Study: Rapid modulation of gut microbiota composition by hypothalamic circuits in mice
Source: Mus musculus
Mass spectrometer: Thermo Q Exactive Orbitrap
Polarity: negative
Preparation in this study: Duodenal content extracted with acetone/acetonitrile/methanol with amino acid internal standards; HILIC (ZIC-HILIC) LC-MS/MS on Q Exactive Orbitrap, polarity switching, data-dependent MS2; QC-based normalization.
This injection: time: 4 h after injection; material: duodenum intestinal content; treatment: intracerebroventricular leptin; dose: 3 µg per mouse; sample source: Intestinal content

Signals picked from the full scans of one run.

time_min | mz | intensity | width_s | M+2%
15.66 | 214.8805 | 2.0e5 | 58 | -
15.66 | 159.8797 | 8.8e4 | 48 | -
15.66 | 258.9154 | 5.3e4 | 55 | -
15.66 | 453.3047 | 3.6e4 | 35 | -
15.66 | 213.1250 | 2.4e4 | 29 | -
15.66 | 184.0735 | 2.0e4 | 29 | -
15.71 | 91.0271 | 3.9e5 | 22 | -
15.71 | 164.8371 | 3.8e5 | 51 | -
15.71 | 129.9769 | 3.6e5 | 55 | -
15.71 | 119.9482 | 2.0e5 | 51 | -
15.71 | 182.9826 | 1.1e5 | 32 | -
15.71 | 197.9638 | 9.7e4 | 48 | -
15.71 | 170.8718 | 8.3e4 | 38 | -
15.71 | 164.9581 | 7.6e4 | 35 | -
15.71 | 185.8665 | 7.0e4 | 55 | -
15.71 | 161.8769 | 5.6e4 | 51 | -
15.71 | 180.9007 | 5.5e4 | 42 | -
15.71 | 99.0094 | 5.0e4 | 26 | -
15.71 | 144.9245 | 4.1e4 | 48 | -
15.71 | 211.9142 | 4.1e4 | 48 | -
15.71 | 165.0567 | 3.2e4 | 32 | -
15.71 | 289.9488 | 2.8e4 | 19 | -
15.76 | 82.9724 | 5.5e5 | 637 | -
15.76 | 116.0366 | 1.8e5 | 48 | -
15.76 | 381.1893 | 1.0e5 | 19 | -
15.76 | 135.9722 | 6.5e4 | 151 | -
15.76 | 181.0726 | 5.1e4 | 138 | -
15.76 | 197.8903 | 4.7e4 | 38 | -
15.76 | 172.8688 | 4.3e4 | 42 | -
15.76 | 116.9085 | 3.8e4 | 19 | -
15.76 | 91.0975 | 3.7e4 | 19 | -
15.76 | 666.1631 | 3.0e4 | 45 | -
15.82 | 253.1306 | 3.8e5 | 13 | -
15.82 | 102.0205 | 1.8e5 | 22 | -
15.82 | 191.8560 | 1.3e5 | 29 | -
15.82 | 144.0314 | 1.1e5 | 29 | -
15.82 | 102.9577 | 8.1e4 | 48 | -
15.82 | 216.8774 | 7.4e4 | 51 | -
15.82 | 171.0786 | 7.1e4 | 77 | -
15.82 | 140.0365 | 6.8e4 | 45 | -
